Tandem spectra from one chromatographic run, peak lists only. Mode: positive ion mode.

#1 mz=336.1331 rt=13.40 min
strong (>30%): 171.0391 143.0591
medium (5-30%): 223.1120 189.0841 166.0821 318.0881 120.1210
weak (<5%): 223.8631

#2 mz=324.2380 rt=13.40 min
strong (>30%): 211.1841 296.2740
medium (5-30%): 212.0861 297.2580
weak (<5%): 183.1900

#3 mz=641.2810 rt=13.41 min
strong (>30%): 623.2060 622.2480 613.2961 476.1541
medium (5-30%): 612.2670 624.2690 594.1710 494.0760 596.2551 496.0490 509.0540 597.2460 605.1360 607.8931 595.3680 497.1911 438.1960 593.3970 514.4611 578.0851 569.1100 468.1620 324.2740 498.1701 614.1431 299.0810 535.6640 592.2440

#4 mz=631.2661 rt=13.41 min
strong (>30%): 613.2311 612.2241 505.2861 614.1921 595.2601
medium (5-30%): 565.2391 359.1861 586.3281 585.2040 602.2841 603.2900 594.2241 584.3411 604.2601 601.2281 596.2341 568.2480 501.1781 567.1771 516.2131 499.2291 370.1241 583.2480 515.0950 542.1040 517.1760 588.1930 456.9810

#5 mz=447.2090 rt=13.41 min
strong (>30%): 429.1880 430.1080 419.2731 399.2200 420.1350 401.2090
medium (5-30%): 402.1741 400.3541 411.1911 210.0401 353.1941 373.2761 403.1551 347.1141 303.1000 288.2021 383.9970 333.2061 404.2041 388.1400 316.0490 417.2541 431.0110 330.1901 387.0820 334.0840 358.0280 289.0940

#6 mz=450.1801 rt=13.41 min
strong (>30%): 431.1351 432.1121 421.2780 422.1991 404.1330 403.1941 405.1280
medium (5-30%): 177.1001 321.1111 433.1441 406.1720 407.2050 387.2191 318.1511 243.2731 385.2180 335.1430 281.0960 420.0510 423.0920 389.2461 419.0741 319.0891 221.0921 378.4211 291.0051 337.0740 290.0380

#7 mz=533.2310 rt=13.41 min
strong (>30%): 515.2330
medium (5-30%): 497.2361 371.2101 402.1520 514.2081 516.1611 323.1620 389.1580 485.1811 505.2841 467.1690 374.1570 455.2751 487.1900 504.2870 486.2220 506.2661 387.1631 403.1771 488.2971 405.1300 385.1190 470.2660 353.1920 498.1660 390.3291
weak (<5%): 473.2610 420.1060

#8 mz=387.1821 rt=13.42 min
strong (>30%): 369.1570 359.1271 255.0531 257.1900 228.1831
medium (5-30%): 323.2910 327.1071 283.2010 360.1630 299.1660 328.0781 287.9481 370.2230 341.3031 358.3851 239.0281 305.1360 324.2271 256.0921 295.0800 377.1970 340.2850 172.0981 297.2431 270.9631 363.1900 275.0181 289.2220

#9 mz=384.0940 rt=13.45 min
strong (>30%): 309.1270 336.0670 366.1100
medium (5-30%): 327.1081 310.0590 337.0770 367.0781 261.0641 291.1301 340.1281 328.1050
weak (<5%): 338.1521 281.0900 348.1121 262.0500 279.0901

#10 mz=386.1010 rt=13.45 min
strong (>30%): 310.1141 367.1251 337.0950
medium (5-30%): 328.0710 309.0911 262.0370 311.0850 341.1090 336.3071 282.1031 292.0660 339.1050 368.1451
weak (<5%): 349.0500 338.1450 327.0791 329.1100

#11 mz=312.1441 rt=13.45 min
strong (>30%): 237.0631
medium (5-30%): 237.9030 255.0631 266.0700
weak (<5%): 267.1250 236.2391 285.0410 277.1660 308.9840 256.0590 198.1140 155.9340

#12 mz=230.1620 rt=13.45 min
strong (>30%): 86.0911 174.1081 202.1971 212.1721 117.0901 184.1311
medium (5-30%): 162.0521 134.0711 194.1801 99.0570 142.0721 166.0651 185.2211 188.1311 146.0311 138.0791 116.0761 213.2321 69.0521 124.0530 118.1250
weak (<5%): 127.0360 156.1001 84.0310 203.1200 170.0430 110.1090 201.2541

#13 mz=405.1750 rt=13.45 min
strong (>30%): 359.1331 377.2480 387.1111 360.1370 386.2191 241.0871 376.1821
medium (5-30%): 358.1941 378.1561 361.0610 349.1311 388.1551 332.1351 290.1081 291.2510 375.1110 212.0951 345.0511 293.1400 333.0581
weak (<5%): 331.0770 245.0601 292.1301 369.2211 247.1551 263.0620 275.1211 248.0030

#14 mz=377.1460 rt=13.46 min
strong (>30%): 230.1681 359.1811 332.1460 360.1601 263.0951 242.0841 287.0771 333.1511 243.1600
medium (5-30%): 331.1261 211.2121 291.0911 358.0821 279.0410 231.0790 321.1391 292.0991 309.1620 261.1271 285.1691 264.0320 330.1160 341.0780 308.1350 306.1060 349.1350 322.0791 307.1901

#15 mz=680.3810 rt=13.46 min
strong (>30%): 662.3750 652.3680 663.2941
medium (5-30%): 653.2570 567.2021 510.3170 454.2851 605.2781 426.2090 397.2740 568.2531 565.2640 610.3450 552.3281
weak (<5%): 644.2640 551.3351 635.2940 549.2550 440.1490 634.4360 511.3470 492.2480 636.1940 566.3550 301.0890 284.0710 609.2521 607.2680

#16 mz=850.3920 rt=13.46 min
strong (>30%): 832.3691 831.3091 833.3201
medium (5-30%): 813.3101 815.3751 806.3611 737.2031 570.2910 814.2890 822.2911 720.2101 719.2131 805.2910 622.1201 819.3871 789.2630 770.8760 787.1891 804.2621 553.2231 718.2080 735.1971 678.3331 768.5450 807.4060 662.3320 752.2460 733.3000

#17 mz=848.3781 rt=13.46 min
strong (>30%): 830.2891 831.2541 804.2610 813.2261
medium (5-30%): 812.3390 734.2170 820.2940 805.3950 735.2720 832.1871 773.9781 803.5031 811.7211 687.1561 806.2170 826.3671 717.2991 783.2760 443.2941 819.1140 732.4531 650.1930 818.2050 704.9951 776.2311 791.1580 782.1100 620.2651

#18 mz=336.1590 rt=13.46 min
strong (>30%): 292.2010 221.1920 223.2121 261.0361 193.1410
medium (5-30%): 307.1161 289.1311 207.0711 251.0481 318.0451 308.0731 279.0991 317.1331 153.1271 290.2171 319.0891 293.1541 261.9531 291.1051 233.0971
weak (<5%): 212.1620 222.0461 195.0890 264.0680 247.0880 128.0741 194.0671 148.0041

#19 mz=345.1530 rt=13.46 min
strong (>30%): 317.1420 316.1530 326.1451 298.1521 299.1261 327.1730
medium (5-30%): 285.1511 328.1371 284.1391 270.1281 318.0431 302.0451 300.1060 152.1041 286.1630 301.2621 186.2201 314.1631 134.1221 260.1461 303.1091 231.0121 308.0611 230.0881 233.0921 315.1251 259.1771 229.1770

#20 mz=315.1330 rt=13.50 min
strong (>30%): 196.1031 269.1201 297.1730 270.1371 241.1271
medium (5-30%): 298.1771 192.0800 229.0610 244.0931 287.2031 198.1151 230.1191 273.2081 170.1010 220.7851 150.9700 239.1980 216.2200 255.1391 272.1080 185.9940 288.1771 271.0490 197.0780 242.2171 212.0630 247.0930 118.1411

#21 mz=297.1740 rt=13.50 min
strong (>30%): 269.1920 279.1700
medium (5-30%): 200.1331 251.1141 184.0480 212.2241 186.1210 252.1311 280.1541 270.0670 198.0460 241.2061 199.1211 172.1760 255.1040 226.0641 211.2201 261.1901 229.0451 256.1511 253.1731 228.0180 201.0290 130.1061 239.0780 180.0850 227.0980 143.9860

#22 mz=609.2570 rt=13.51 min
strong (>30%): 591.2321 590.3470 592.1761 581.1760 573.1900 543.0671 562.2500
medium (5-30%): 564.2531 477.1671 582.3130 580.2170 563.2820 566.2020 572.1970 561.3491 548.4481 481.1561 379.3321 479.2700 410.1850 537.1520 418.0410 466.1780 520.7921 450.2180 574.2300 495.1941 592.8641

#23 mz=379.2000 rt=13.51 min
strong (>30%): 244.1120 362.1140 243.1341
medium (5-30%): 245.0371 363.0950 361.1651 319.1301 344.0701 336.1540 275.1181
weak (<5%): 135.1161 318.1311 291.1801 259.1290 257.1071

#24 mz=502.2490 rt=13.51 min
strong (>30%): 484.1951 485.2671 474.1920
medium (5-30%): 456.1821 457.1931 475.1111 358.2341 387.0680 355.0741 424.3190 383.1430 343.0961 458.1131 372.1901 359.0650 373.0881 344.0460 466.1260 431.1590 370.1611 472.1060 438.1651 388.0951 448.2540
weak (<5%): 371.1350 338.2050 467.0960 256.1681

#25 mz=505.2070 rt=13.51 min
strong (>30%): 486.1960 487.2761 476.1790 388.0751 477.1721
medium (5-30%): 456.2251 488.1430 459.1941 458.1880 460.2831 339.1410 373.2541 468.1831 392.2341 389.0370 441.2151 469.1381 457.3100 347.1090 461.1441 444.1320 374.0810 360.0831 391.1991 340.1750 415.0101 478.1541 379.1900

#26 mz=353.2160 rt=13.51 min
strong (>30%): 240.1151 194.1591 307.1800 325.2060
medium (5-30%): 335.1620 324.3231 308.1691 222.1241 241.1601 306.1861 279.1671 309.1651 195.1640 336.1511 334.1150 326.1611 305.0891
weak (<5%): 253.0741 297.1010 323.1681 204.1391 317.0830 211.0800 310.1281 239.2071 311.0811 132.0981 167.0050

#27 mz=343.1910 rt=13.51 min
strong (>30%): 325.1971 255.2130 230.1890 307.1880
medium (5-30%): 295.2621 315.2271 297.2550 209.1460 240.1361 148.0691 254.0810 257.1490 299.1650 324.0991 326.1650 212.0471 166.1841 279.3221 296.1931 228.1430 258.1391 270.0881
weak (<5%): 184.1301 255.9701 222.0591 300.2570 289.0720 238.8381

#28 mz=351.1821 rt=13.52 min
strong (>30%): 323.1821
medium (5-30%): 306.0960 333.0420 324.1400 309.0760 204.1641 334.0741 305.1171 292.1381 322.3151 296.1261 279.3470 307.1021 237.1661 324.8811 308.1510 291.3031
weak (<5%): 251.0701 278.0330 321.1311 250.2661 207.2571 310.1100 201.1050 335.0581 238.1891 252.0520 259.0400

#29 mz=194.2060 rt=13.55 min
strong (>30%): 148.0880 138.0590 176.0601
medium (5-30%): 149.0680
weak (<5%): 167.1641 177.0801 139.0631 166.1051 136.1421 126.0291 152.1061 150.0471 125.0871 146.0901

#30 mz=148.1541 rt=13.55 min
strong (>30%): 131.1241 107.0921 133.1021
medium (5-30%): 106.0500 105.1451 132.0510 121.0400 119.1341 91.0370 108.1050 134.0630
weak (<5%): 79.0731 94.0531 129.0960

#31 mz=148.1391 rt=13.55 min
strong (>30%): 106.1221 133.1071 107.0981 131.0491 120.1531
medium (5-30%): 121.0861 119.1300 124.1121 132.0351
weak (<5%): 94.0141 108.1290 79.0491 80.0421 81.0221

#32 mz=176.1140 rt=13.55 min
strong (>30%): 148.1311
medium (5-30%): 158.0971 134.0621 131.1611 108.0501 149.0990 146.0711
weak (<5%): 161.0511 80.0031 132.1740 133.1751

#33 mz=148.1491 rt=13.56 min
strong (>30%): 131.0761 107.0771 133.0991
medium (5-30%): 105.1391 132.0801 119.1051 91.0741 108.1101 79.0171 120.0981
weak (<5%): 106.1121 121.1541 94.1191 128.9921 93.0991

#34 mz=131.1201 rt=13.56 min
strong (>30%): 91.0381
medium (5-30%): 116.0681 117.0931 103.0750 92.0740 115.0231
weak (<5%): 113.0290 103.9801 52.9200 83.9710

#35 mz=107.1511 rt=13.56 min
strong (>30%): 91.0461 78.9931
medium (5-30%): 79.9790

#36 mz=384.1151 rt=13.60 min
strong (>30%): 309.0981 336.0701 366.0680
medium (5-30%): 310.0960 337.0881 327.0821 367.0691 355.1720 348.0941 291.0311 261.0461 338.1371 281.0560 340.0221
weak (<5%): 328.1081 356.1420 365.1551 357.1721 339.1290 308.0941 295.0581 292.0160 349.1071

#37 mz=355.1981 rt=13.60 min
strong (>30%): 337.1740 270.9051 311.1541 295.1711
medium (5-30%): 241.0790 312.1780 310.1370 242.2241 309.0950 307.1400 269.1131 338.0630 328.2901 197.2091 334.7061 237.0420 327.1880 256.1541 289.1340 221.9670 226.1281 248.2330 281.2060 314.0820 209.0430 281.9841 280.0730 300.0960

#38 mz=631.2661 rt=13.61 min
strong (>30%): 613.2261 614.2761 612.3381 595.2421 585.1661 602.3651 603.3130
medium (5-30%): 565.3730 559.4241 483.1941 584.1301 594.1140 604.1620 390.0960 586.4601 379.1400 587.1970 505.2451 516.2311 571.2701 499.1180 357.1981 540.2661 514.1710 588.1570 543.1210 380.0440 596.1880

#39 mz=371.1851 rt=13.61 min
strong (>30%): 343.2041 353.2010 311.2531
medium (5-30%): 325.1740 344.2060 297.1591 352.1681 326.1971 354.1331 213.1461 315.1320 269.1991 342.1381 323.1310 299.2341 309.1171 212.1490 327.2521 324.1551
weak (<5%): 298.1090 258.1951 283.1410 256.1901 312.1480 300.0120 271.2241 335.1271 307.2220

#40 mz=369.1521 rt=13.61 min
strong (>30%): 341.1581 351.1111 352.1230 323.0840 326.1471 324.0821
medium (5-30%): 342.1251 305.1360 325.1760 308.1611 210.0441 313.0970 333.1341 259.0410 249.0201 311.0621 238.1711 279.1821 353.1671 321.1780 261.1630 255.0941 283.0250 298.0890 338.8491 239.1321 282.1451 267.0891

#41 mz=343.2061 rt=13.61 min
strong (>30%): 325.1611 230.1411 307.2021 326.1161 299.1371 315.1670
medium (5-30%): 197.0651 298.0851 324.0701 314.1481 213.1121 255.1501 297.2071 301.2471 262.1281 296.1960 295.3161 254.1160 209.0951 229.2621 316.1720 231.1390 283.0041 260.0280 274.9540 195.0601 300.2680 270.1030

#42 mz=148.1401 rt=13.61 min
strong (>30%): 131.1311 107.1081 120.0551 133.0651
medium (5-30%): 118.9671 132.0261 105.0531 106.0220 121.0930 91.1150 129.1250 80.9550
weak (<5%): 130.1210 143.1081 82.0841

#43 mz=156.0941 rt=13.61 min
strong (>30%): 138.0651
medium (5-30%): 120.1561 70.0271 100.0951
weak (<5%): 139.1171 110.1231 84.0710 128.0521 126.1220 112.1331

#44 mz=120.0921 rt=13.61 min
strong (>30%): 92.0431
medium (5-30%): 77.0680 91.1140
weak (<5%): 92.9470 103.0850

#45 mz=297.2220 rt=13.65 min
strong (>30%): 269.1181 186.0681 279.1171 254.1011 184.1111
medium (5-30%): 241.0080 229.0641 212.1771 261.1071 158.0681 255.0691 211.0491 270.1100 252.1270 253.0861 280.1511 138.1640 198.1451 280.9990 213.1731 251.0840 227.2621 200.1781 230.0011 265.0340 169.0730 201.1251 167.1160

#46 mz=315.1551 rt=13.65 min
strong (>30%): 241.2050 287.1610 184.0770 298.0951 297.1960 270.0880 269.1540 216.2050 240.1651 156.0741 288.0670
medium (5-30%): 229.0690 244.1330 268.2251 185.9681 230.1001 196.0261 273.1331 182.0081 150.0421 299.0871 225.8241 197.0830 228.0850 260.1110 296.0920 256.3120 280.0550

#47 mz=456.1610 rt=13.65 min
strong (>30%): 408.1110 438.1390
medium (5-30%): 409.0980 439.1350 309.1060 327.1060
weak (<5%): 410.1280 261.0730 310.0640 427.2211 437.2891 428.2220 411.1190

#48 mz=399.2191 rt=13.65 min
strong (>30%): 156.0970 240.1121 157.0281 371.1841 129.1101 239.1211
medium (5-30%): 268.0611 381.1271 158.0431 128.0691 269.0481 356.2401 158.9541 130.0671 241.9191 372.0251 267.0440 344.1660 358.0851 354.1611
weak (<5%): 370.1410 249.1631 286.0690 357.0891 282.9311 389.1200 154.9150 189.0611

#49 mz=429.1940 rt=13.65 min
strong (>30%): 411.1771 384.2551 410.0920 369.1320 373.0721 316.1951 351.1451 381.1931 383.1851
medium (5-30%): 247.0230 280.0811 315.1510 330.0690 361.1590 385.1251 282.0261 412.1140 400.0940 298.1761 401.1320 348.0611 354.0770 339.1200 355.9970 283.0690 219.0281 231.0221 342.1220

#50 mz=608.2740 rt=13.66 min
strong (>30%): 590.2051 562.2810 591.2240
medium (5-30%): 563.2311 461.1841 580.2651 348.2080 581.2820 443.1861 565.1871 572.2081 444.1611
weak (<5%): 462.1320 589.0710 564.2471 573.1960 496.0591 405.1981 561.3091 374.1360 592.1420 349.3351 545.2170 445.1450 464.1650 543.1130

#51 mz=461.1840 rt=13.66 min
strong (>30%): 374.1681 433.1411 443.1920
medium (5-30%): 201.1101 375.0871 444.2021 298.0830 433.9861 415.2171
weak (<5%): 416.0920 346.1480 432.1291

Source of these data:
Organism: Trichophyton erinacei
Acquired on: Orbitrap Fusion
Study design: Culture broth extracts of the dermatophyte Trichophyton erinacei type strain were profiled by LC-MS and molecular networking to detect beta-lactam antibiotics. A pure penicillin G standard was run for comparison.
Extract: HP-20 resin, acetone eluate
Material: culture broth extract
Medium: Sabouraud dextrose broth
Strain: IMI 101051
Data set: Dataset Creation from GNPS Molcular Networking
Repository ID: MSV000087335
